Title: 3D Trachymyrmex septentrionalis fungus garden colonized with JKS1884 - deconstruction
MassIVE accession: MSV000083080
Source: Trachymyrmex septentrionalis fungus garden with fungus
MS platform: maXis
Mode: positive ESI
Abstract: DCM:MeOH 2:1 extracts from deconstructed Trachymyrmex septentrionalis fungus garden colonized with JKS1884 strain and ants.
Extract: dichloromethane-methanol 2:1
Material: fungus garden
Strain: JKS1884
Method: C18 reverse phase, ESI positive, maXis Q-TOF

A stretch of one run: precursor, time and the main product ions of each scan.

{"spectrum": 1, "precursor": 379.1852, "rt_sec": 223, "x": [105.069,125.992,151.042,161.018,164.035,165.011,166.050,178.049,179.053,187.077,192.066,194.031,217.162,218.994,220.099,222.085,232.096,234.079,234.111,235.115,236.089,241.153,243.048,250.107,267.141,324.218,331.211,377.227], "I": [57,55,74,57,53,61,90,909,46,70,333,48,62,63,75,55,169,51,999,123,68,48,50,67,61,51,50,84]}

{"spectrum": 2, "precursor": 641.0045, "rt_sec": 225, "x": [107.089,137.095,140.068,201.098,201.134,213.121,223.021,262.122,281.009,312.091,343.065,344.292,349.150,351.142,358.096,384.170,408.069,419.132,494.983,499.227,518.008,582.011,601.960,602.023,603.030,603.954,622.024,641.001], "I": [94,69,70,71,90,350,64,105,71,108,74,71,74,65,71,77,72,112,70,73,101,107,133,999,147,72,124,95]}

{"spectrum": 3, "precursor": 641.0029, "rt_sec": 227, "x": [157.991,178.061,178.137,213.120,242.119,275.154,287.130,296.112,323.077,323.109,326.201,333.182,337.186,387.138,391.208,425.177,437.128,464.683,518.014,541.275,582.017,589.262,602.026,603.026,606.309,619.962,622.059,641.001], "I": [69,67,59,182,66,48,54,48,48,61,123,55,48,60,120,77,48,53,53,61,70,49,999,123,49,53,61,252]}

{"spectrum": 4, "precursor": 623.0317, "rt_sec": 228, "x": [125.993,287.948,289.943,290.928,291.939,309.950,311.949,329.956,331.954,333.950,351.960,353.954,373.964,391.976,393.969,395.966,413.977,415.971,455.986,457.983,475.993,477.989,478.991,540.006,541.008,558.018,559.020,623.032], "I": [45,49,77,43,39,34,35,34,136,47,95,51,42,33,245,43,136,143,243,70,224,383,34,999,103,337,41,874]}

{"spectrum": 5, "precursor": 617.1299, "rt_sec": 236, "x": [140.988,147.052,156.067,175.121,213.120,265.162,266.074,267.081,268.094,276.141,287.054,287.957,299.112,308.031,329.964,331.078,331.958,351.957,393.196,393.966,413.978,440.176,455.992,475.968,477.985,540.007,558.028,617.123], "I": [120,196,120,168,566,127,161,146,122,138,145,154,150,572,222,999,155,146,138,263,173,125,348,131,436,932,371,427]}

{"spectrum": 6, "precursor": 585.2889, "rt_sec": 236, "x": [116.074,116.989,176.020,178.050,179.051,192.028,201.089,213.123,213.165,214.127,215.133,232.098,233.098,234.116,235.109,286.077,312.227,317.185,345.137,345.181,346.188,350.141,374.199,409.176,475.998,558.010,558.044,559.022], "I": [43,22,27,51,31,22,28,647,31,88,56,999,90,126,33,22,42,58,30,91,44,26,36,24,43,35,38,27]}

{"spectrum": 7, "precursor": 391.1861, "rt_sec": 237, "x": [111.082,111.114,130.094,132.047,148.041,164.036,164.997,165.024,166.051,178.052,179.055,192.066,193.063,204.032,214.085,222.038,232.097,233.104,234.113,235.116,250.107,260.060,262.112,278.099,307.130,308.137,335.123,389.243], "I": [16,15,24,13,16,43,12,18,57,578,40,106,19,12,12,53,95,27,999,92,46,13,17,24,13,14,13,25]}

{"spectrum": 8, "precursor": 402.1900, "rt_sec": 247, "x": [95.091,113.967,119.086,133.976,135.080,143.085,145.066,145.104,147.066,147.083,151.981,159.046,183.084,199.076,213.128,225.167,226.173,238.133,241.102,242.098,253.159,254.164,265.159,281.152,299.164,300.167,327.158,379.662], "I": [25,31,28,26,31,90,383,38,38,101,39,34,24,93,24,26,25,67,28,39,411,48,24,100,999,227,125,25]}

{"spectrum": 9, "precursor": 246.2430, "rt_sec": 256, "x": [102.088,106.090,111.082,117.069,124.086,125.087,130.079,131.087,147.027,156.088,157.107,158.085,171.024,172.077,178.043,179.025,179.064,180.178,200.201,202.215,203.043,226.034,228.232,229.234,230.197,246.242], "I": [45,178,68,43,44,40,52,39,47,48,49,71,51,46,43,60,52,92,55,65,44,73,296,53,49,999]}

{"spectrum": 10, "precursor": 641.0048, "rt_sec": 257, "x": [143.126,197.126,199.151,213.127,220.095,227.135,269.189,273.179,275.093,290.926,299.199,325.195,340.173,376.192,393.990,431.190,439.224,446.262,495.680,573.261,582.020,602.022,603.027,608.326,616.199,622.014,639.364,641.007], "I": [69,67,66,70,62,73,55,65,64,57,55,61,59,54,70,54,55,70,57,56,56,999,212,69,55,91,238,245]}

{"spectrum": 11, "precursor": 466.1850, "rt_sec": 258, "x": [105.072,123.046,124.039,125.046,131.088,137.061,138.059,141.068,145.065,157.100,173.092,174.074,175.074,189.090,191.108,195.112,201.090,202.963,219.103,237.131,241.968,246.141,271.099,325.152,365.167,409.184,437.275,466.183], "I": [65,64,425,63,129,999,144,54,74,77,58,99,68,139,146,56,212,56,114,53,56,63,88,85,86,53,54,169]}

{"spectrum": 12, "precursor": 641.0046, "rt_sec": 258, "x": [185.961,213.121,219.109,219.148,241.013,261.122,266.147,267.133,273.154,279.239,290.995,311.978,315.173,317.270,342.188,363.067,381.114,421.164,430.061,452.193,495.098,534.244,562.016,602.018,603.020,608.342,620.027,623.040], "I": [74,63,67,63,79,62,65,79,62,63,62,62,81,64,66,111,71,77,109,79,64,87,73,999,181,109,75,85]}

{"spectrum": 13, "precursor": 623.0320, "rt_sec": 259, "x": [247.934,269.937,287.946,289.945,290.926,291.938,329.959,331.954,333.950,351.959,352.945,353.954,373.965,393.970,411.983,413.977,414.966,415.972,455.987,457.985,475.993,477.989,478.986,540.006,541.009,558.016,559.018,623.032], "I": [34,43,46,73,47,38,44,132,39,97,35,52,47,241,36,168,36,144,219,73,253,388,35,999,110,348,40,918]}

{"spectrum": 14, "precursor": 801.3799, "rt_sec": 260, "x": [121.067,187.147,196.096,208.027,213.124,217.059,219.007,256.088,280.125,298.248,323.132,341.164,375.252,393.208,394.202,409.172,430.167,503.288,506.304,516.256,584.958,595.751,622.038,641.081,647.915,680.302,759.106,801.383], "I": [16,15,14,17,34,17,14,23,27,14,20,17,14,26,17,15,16,15,28,16,16,14,24,23,18,14,14,999]}

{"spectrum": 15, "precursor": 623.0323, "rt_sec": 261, "x": [269.938,287.947,289.943,290.927,291.938,329.956,331.951,333.948,351.961,353.955,373.963,393.969,395.967,413.976,415.972,455.986,457.979,475.993,477.988,478.988,540.004,541.009,558.015,559.019,623.030], "I": [35,38,57,45,41,42,107,40,81,42,40,201,39,136,159,164,69,206,381,48,961,122,325,37,999]}

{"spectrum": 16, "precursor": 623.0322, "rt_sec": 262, "x": [287.949,289.943,290.926,291.937,331.952,351.958,353.955,393.970,413.975,415.971,455.986,457.982,475.993,477.989,478.988,540.006,541.008,558.016,559.021,623.031], "I": [40,60,35,41,96,78,42,209,143,152,204,64,225,367,46,988,124,300,42,999]}

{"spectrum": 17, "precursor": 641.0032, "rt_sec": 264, "x": [123.096,137.060,147.047,179.044,187.074,196.860,203.111,214.100,267.124,272.128,284.103,287.055,308.088,309.165,359.238,369.193,373.224,410.179,441.246,481.581,491.253,548.214,582.020,602.022,603.020,622.032,623.033,639.396], "I": [56,69,78,67,60,59,67,70,63,69,65,77,77,65,58,152,70,69,66,67,61,64,58,999,269,65,69,64]}

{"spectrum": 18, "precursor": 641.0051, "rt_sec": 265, "x": [134.930,163.006,167.040,167.056,265.081,274.168,279.974,286.984,314.186,338.236,365.080,393.218,393.293,435.972,443.192,458.544,483.312,494.882,495.313,517.193,537.135,540.274,548.315,582.021,602.020,603.031,609.295,622.029], "I": [50,52,59,57,63,52,59,50,51,59,48,49,53,59,70,83,51,51,54,59,53,56,55,138,999,210,51,122]}

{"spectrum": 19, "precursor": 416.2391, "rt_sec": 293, "x": [95.088,107.085,109.105,163.146,168.028,183.118,186.062,190.127,191.105,199.149,205.048,211.040,213.083,215.106,217.027,221.133,239.092,243.133,270.176,273.184,292.974,305.071,324.125,325.001,372.244,397.255,401.156,416.239], "I": [77,115,61,80,62,87,76,83,109,61,62,59,60,59,63,65,79,77,61,58,59,70,76,65,160,63,71,999]}

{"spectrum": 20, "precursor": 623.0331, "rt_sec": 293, "x": [125.993,269.937,287.948,289.942,290.926,291.937,329.956,331.954,333.949,351.960,353.954,373.963,393.970,395.967,413.976,415.971,455.987,457.984,475.994,477.988,478.987,540.007,541.010,558.017,559.021,623.032], "I": [38,47,44,67,42,39,38,112,48,83,53,50,229,45,140,128,207,50,238,386,43,999,131,345,46,896]}

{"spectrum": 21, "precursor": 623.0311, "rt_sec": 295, "x": [269.939,287.947,289.944,290.927,291.939,329.958,331.953,333.949,351.960,353.956,373.963,393.969,395.964,411.978,413.975,415.972,455.986,457.984,475.994,477.988,478.983,540.005,541.008,558.017,559.022,623.032], "I": [47,44,78,41,46,52,123,35,81,57,46,240,60,39,137,143,206,56,250,389,46,999,120,355,36,979]}

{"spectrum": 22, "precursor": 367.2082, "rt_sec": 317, "x": [95.053,123.119,147.044,147.078,170.118,179.102,189.047,205.121,207.060,207.099,208.102,217.120,219.102,221.115,223.097,224.128,229.074,233.116,238.144,242.128,246.121,247.086,247.130,261.107,279.120,317.209,333.201,367.212], "I": [28,24,17,25,58,17,17,40,27,999,129,20,49,89,17,52,34,77,25,32,36,29,22,20,93,31,139,18]}

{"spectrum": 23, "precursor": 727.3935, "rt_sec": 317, "x": [146.999,165.012,189.049,199.067,203.063,207.058,211.065,217.075,223.063,229.075,231.087,233.071,239.093,241.071,247.086,248.086,255.087,257.071,257.110,259.086,267.087,271.085,273.103,283.082,285.098,301.100,349.175,365.161], "I": [122,89,174,89,94,116,199,235,92,592,121,155,91,147,999,93,217,120,80,351,82,217,369,145,128,129,116,92]}

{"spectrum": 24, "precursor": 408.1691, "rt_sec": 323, "x": [121.030,139.029,149.060,150.064,167.072,177.171,195.099,202.111,205.159,217.082,223.032,235.097,241.035,251.093,259.047,260.053,261.103,269.067,277.062,279.096,287.078,291.015,295.076,297.097,305.100,315.111,316.110,379.206], "I": [235,30,999,54,67,20,55,25,27,215,42,37,50,24,375,63,21,52,33,23,130,22,30,96,22,423,30,23]}

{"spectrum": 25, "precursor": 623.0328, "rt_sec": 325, "x": [245.937,248.980,269.937,287.946,289.945,290.925,291.939,329.956,331.953,333.949,351.960,353.955,373.963,391.974,393.970,395.966,413.977,415.972,455.987,457.984,475.993,477.989,478.988,540.006,541.007,558.015,559.018,623.032], "I": [37,31,39,50,71,45,43,42,115,36,107,43,51,32,238,46,151,136,188,82,238,369,62,999,106,318,35,892]}

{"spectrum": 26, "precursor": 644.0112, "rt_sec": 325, "x": [109.102,121.067,123.127,173.021,197.056,243.100,255.122,258.093,287.242,331.188,332.190,333.204,334.193,335.222,351.050,363.212,364.229,365.156,369.190,389.112,437.190,447.227,509.321,517.994,543.155,582.028,602.028,644.018], "I": [46,44,39,43,47,45,50,42,38,999,435,42,48,173,42,141,38,50,63,41,45,53,39,38,40,81,65,152]}

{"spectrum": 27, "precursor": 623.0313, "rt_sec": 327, "x": [289.944,290.926,291.938,331.954,351.962,353.953,373.964,393.970,413.976,415.972,455.986,457.985,475.992,477.990,478.986,540.006,541.008,558.017,623.033], "I": [49,40,36,101,77,47,36,187,123,118,146,52,180,360,40,968,102,288,999]}

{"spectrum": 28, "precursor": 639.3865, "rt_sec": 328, "x": [119.086,153.120,157.112,177.055,217.074,223.011,286.994,290.004,292.193,296.116,299.174,304.172,304.994,321.020,331.187,332.190,335.224,365.160,379.291,413.009,413.972,437.189,461.196,474.212,540.021,575.381,582.014,602.021], "I": [70,75,64,58,56,55,461,60,56,58,60,54,162,64,999,297,59,96,54,64,76,55,102,69,73,54,63,252]}

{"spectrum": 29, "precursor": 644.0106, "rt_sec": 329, "x": [151.008,175.103,268.982,269.995,282.276,286.991,288.001,297.264,300.288,303.157,305.002,318.268,318.298,320.262,331.191,332.190,335.183,335.219,336.221,353.217,365.158,470.163,471.313,582.009,602.024,603.019,641.261,644.015], "I": [76,93,138,74,94,999,91,60,163,99,77,91,381,63,221,176,92,451,171,71,76,66,61,83,203,124,126,186]}

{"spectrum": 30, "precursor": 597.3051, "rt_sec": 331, "x": [95.088,97.102,107.087,111.085,123.116,125.066,132.977,135.119,139.122,149.135,153.016,155.007,210.104,229.068,230.123,263.081,329.170,330.178,335.081,337.274,338.276,339.284,361.165,399.175,411.200,425.325,440.199,444.231], "I": [93,50,74,50,118,48,52,55,59,112,46,46,48,48,63,48,82,56,48,999,398,51,52,59,52,45,56,55]}

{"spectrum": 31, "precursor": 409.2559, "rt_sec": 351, "x": [113.020,133.103,136.067,143.055,156.042,159.118,169.047,173.132,177.164,183.123,202.112,209.131,211.102,214.188,217.192,222.146,246.222,249.164,281.137,282.142,284.120,297.133,305.183,316.160,331.155,367.176,399.243,409.252], "I": [65,51,59,62,106,92,126,87,54,60,52,95,59,63,56,55,52,50,999,68,64,76,69,55,70,53,58,107]}

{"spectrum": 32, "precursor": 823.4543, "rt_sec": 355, "x": [128.070,184.070,185.089,185.108,204.115,209.139,221.105,234.111,257.114,258.069,258.115,263.130,266.145,270.155,271.143,272.002,284.165,310.177,333.200,342.203,369.229,370.197,371.197,455.250,456.252,493.264,498.281,821.036], "I": [39,71,56,57,43,43,42,41,999,58,179,57,65,55,51,43,174,48,64,307,114,928,174,609,163,50,50,40]}

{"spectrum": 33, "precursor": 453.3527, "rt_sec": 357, "x": [95.085,96.093,97.104,103.081,105.070,117.980,123.045,124.017,135.114,155.012,161.132,163.140,173.021,176.074,179.186,189.167,198.052,214.163,221.234,239.236,282.275,283.261,313.271,314.281,315.276,335.188,393.245,453.353], "I": [18,20,21,24,19,19,21,19,23,78,21,20,26,20,23,36,24,21,18,60,196,30,999,99,18,24,28,307]}

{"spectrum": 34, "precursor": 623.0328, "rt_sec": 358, "x": [269.935,287.945,289.943,291.939,309.948,329.957,331.953,349.960,351.957,353.954,373.963,393.971,395.965,413.975,415.971,455.985,457.982,475.994,477.988,478.988,540.005,541.008,558.017,623.031], "I": [51,35,57,34,33,37,130,33,91,52,44,221,50,150,147,205,57,237,380,46,959,102,344,999]}

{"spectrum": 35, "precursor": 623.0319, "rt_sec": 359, "x": [287.947,289.942,290.927,329.956,331.954,351.959,353.958,393.970,395.965,413.975,415.972,455.989,457.985,475.994,477.990,478.988,540.006,541.008,558.017,559.020,623.031], "I": [38,67,40,42,114,94,43,202,41,132,120,175,53,224,390,39,955,122,301,39,999]}

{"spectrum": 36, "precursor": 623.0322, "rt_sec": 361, "x": [269.936,287.947,289.943,290.927,291.937,309.952,329.959,331.954,351.960,353.955,373.965,391.977,393.970,395.964,413.975,415.972,416.965,455.987,457.984,475.994,477.989,478.987,540.006,541.008,558.015,559.021,623.033], "I": [43,50,78,52,45,35,41,122,90,41,45,39,206,57,147,127,38,198,73,205,420,48,999,113,339,42,956]}

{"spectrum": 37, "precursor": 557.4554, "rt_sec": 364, "x": [105.071,109.102,119.087,131.085,133.102,145.103,161.132,173.134,175.148,187.147,189.164,199.151,209.150,211.149,225.164,247.167,275.198,279.228,293.244,303.231,317.245,331.262,387.327,415.354,459.343,473.364,539.451,557.454], "I": [77,71,138,70,75,98,118,101,146,92,119,68,62,82,64,72,69,64,65,105,97,75,84,102,63,65,89,999]}

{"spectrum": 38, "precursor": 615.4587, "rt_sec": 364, "x": [301.213,302.217,319.223,320.228,321.227], "I": [112,21,999,192,21]}

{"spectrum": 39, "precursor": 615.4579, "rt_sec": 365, "x": [135.079,140.067,187.064,199.144,228.085,229.122,255.156,269.122,297.070,301.213,302.217,317.220,319.117,319.222,320.229,320.310,321.230,335.188,337.187,340.158,353.206,439.358,447.254,498.088,613.394], "I": [27,65,26,36,39,30,33,36,36,105,58,40,29,999,210,34,48,130,29,28,51,28,29,29,36]}

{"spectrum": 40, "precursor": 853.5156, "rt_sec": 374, "x": [256.129,296.196,297.202,299.176,355.198,356.201,357.212,381.250,382.251,440.250,441.249,442.262,509.304,568.305,581.363,594.399,612.405,613.410,653.361,654.366,655.371,666.419,667.414,724.399,725.398,737.465,809.449,810.465], "I": [212,302,59,64,597,124,60,398,152,978,295,236,146,141,81,62,999,277,630,259,83,138,59,223,82,60,289,138]}

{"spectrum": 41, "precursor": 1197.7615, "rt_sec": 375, "x": [154.159,180.177,197.132,205.072,242.147,257.114,263.159,280.133,299.203,355.200,359.165,370.212,385.188,429.241,429.386,441.185,445.247,456.269,469.312,538.258,570.892,583.317,593.334,724.421,727.449,827.819,995.567,1197.761], "I": [54,44,44,47,103,56,47,45,46,54,83,71,89,54,45,52,49,51,46,60,46,45,49,54,46,47,43,999]}

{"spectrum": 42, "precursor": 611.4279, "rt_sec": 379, "x": [169.132,183.149,184.151,199.144,201.160,211.145,212.150,214.156,215.136,296.195,297.199,310.219,317.170,317.209,318.212,319.222,324.228,325.232,326.236,339.189,351.188,353.251,381.253,395.267,409.279,410.284,509.304,595.418], "I": [37,242,30,25,114,675,58,32,28,343,74,18,19,999,220,25,304,75,31,20,19,29,128,22,133,34,24,22]}

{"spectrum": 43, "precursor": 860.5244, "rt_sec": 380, "x": [184.074,256.131,296.196,355.197,356.197,357.212,381.250,382.252,440.249,441.253,442.263,443.260,509.304,568.307,612.409,613.412,614.403,626.424,653.362,666.417,667.380,668.376,669.385,737.451,738.412,739.413,823.466,824.477], "I": [188,275,296,649,144,85,418,88,999,234,230,65,250,195,756,245,69,94,63,69,543,250,109,64,124,80,139,90]}

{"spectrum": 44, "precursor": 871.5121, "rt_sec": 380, "x": [185.091,197.131,256.134,296.200,327.199,339.189,355.196,381.248,440.251,441.260,497.283,531.285,568.294,569.318,612.416,626.431,634.384,635.393,648.417,649.406,653.361,654.370,667.385,724.398,739.409,809.458,823.472,869.580], "I": [123,116,249,129,150,102,450,133,999,168,175,163,142,117,101,105,758,259,695,377,212,165,296,144,135,176,170,153]}

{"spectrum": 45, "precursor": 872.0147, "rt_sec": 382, "x": [211.145,229.157,246.178,256.133,296.198,355.196,356.205,381.252,440.249,441.253,442.255,454.261,455.273,497.279,531.288,582.336,626.431,634.383,648.409,649.409,650.407,653.361,654.360,724.399,809.451,810.443,811.465,869.567], "I": [108,125,166,403,522,812,163,399,726,294,133,219,111,139,269,105,283,401,999,524,125,523,229,446,350,139,129,222]}

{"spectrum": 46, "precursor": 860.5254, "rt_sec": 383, "x": [184.074,256.127,283.019,296.195,355.197,356.193,370.205,381.253,440.251,441.253,442.264,454.266,455.262,509.302,582.322,612.405,613.406,626.423,627.422,653.371,654.369,655.375,667.383,668.402,724.403,738.442,809.453,823.474], "I": [283,290,143,449,999,188,123,441,632,138,198,797,217,360,146,656,272,763,231,254,203,131,555,155,192,143,148,208]}

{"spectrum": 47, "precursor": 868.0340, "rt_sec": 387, "x": [256.129,296.196,355.198,356.202,357.209,381.248,382.251,440.251,441.254,442.267,454.266,455.270,509.307,510.312,568.310,581.363,612.410,626.424,627.426,666.425,667.379,668.383,669.387,681.396,737.462,738.415,823.472,824.470], "I": [301,332,854,190,118,380,92,999,272,231,306,150,239,90,163,95,146,776,286,102,590,276,126,136,78,179,249,109]}

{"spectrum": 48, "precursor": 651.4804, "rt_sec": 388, "x": [123.045,137.060,151.073,161.126,166.097,177.126,178.130,195.100,195.136,207.099,208.103,209.117,221.113,247.079,261.218,269.103,303.221,319.225,320.228,335.190,337.234,338.238,339.194,341.205,352.161,353.199,354.191,371.212], "I": [18,18,22,22,127,736,146,54,108,999,129,31,40,28,17,17,21,150,31,27,942,197,75,41,18,65,25,20]}

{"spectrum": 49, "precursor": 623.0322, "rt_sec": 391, "x": [247.929,287.947,289.943,291.938,329.959,331.953,349.966,351.961,353.955,373.962,393.970,395.966,413.977,415.972,455.986,457.983,475.992,477.989,478.989,540.006,541.008,558.016,559.022,623.033], "I": [36,49,68,37,36,123,42,88,58,45,234,41,149,139,198,51,223,397,53,970,111,344,47,999]}

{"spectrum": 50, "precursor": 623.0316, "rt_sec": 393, "x": [204.974,269.937,287.946,289.943,290.924,291.941,309.951,311.947,331.953,333.949,351.959,353.953,373.966,393.971,395.966,413.975,415.972,455.985,457.984,475.993,477.989,478.986,540.005,541.010,558.016,559.020,623.031], "I": [32,50,46,63,53,34,38,33,130,43,88,64,44,224,52,153,143,217,68,246,373,55,999,130,331,40,844]}

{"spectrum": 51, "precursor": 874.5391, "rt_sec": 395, "x": [185.089,228.133,229.152,256.130,296.197,327.203,355.198,356.201,357.210,381.250,424.256,442.265,454.265,455.268,509.303,582.328,626.423,627.426,628.427,666.416,669.406,670.391,681.390,682.401,737.468,752.434,837.477,838.485], "I": [58,60,60,335,242,82,480,69,101,351,56,148,999,205,119,71,534,225,59,108,67,59,407,127,96,98,108,58]}
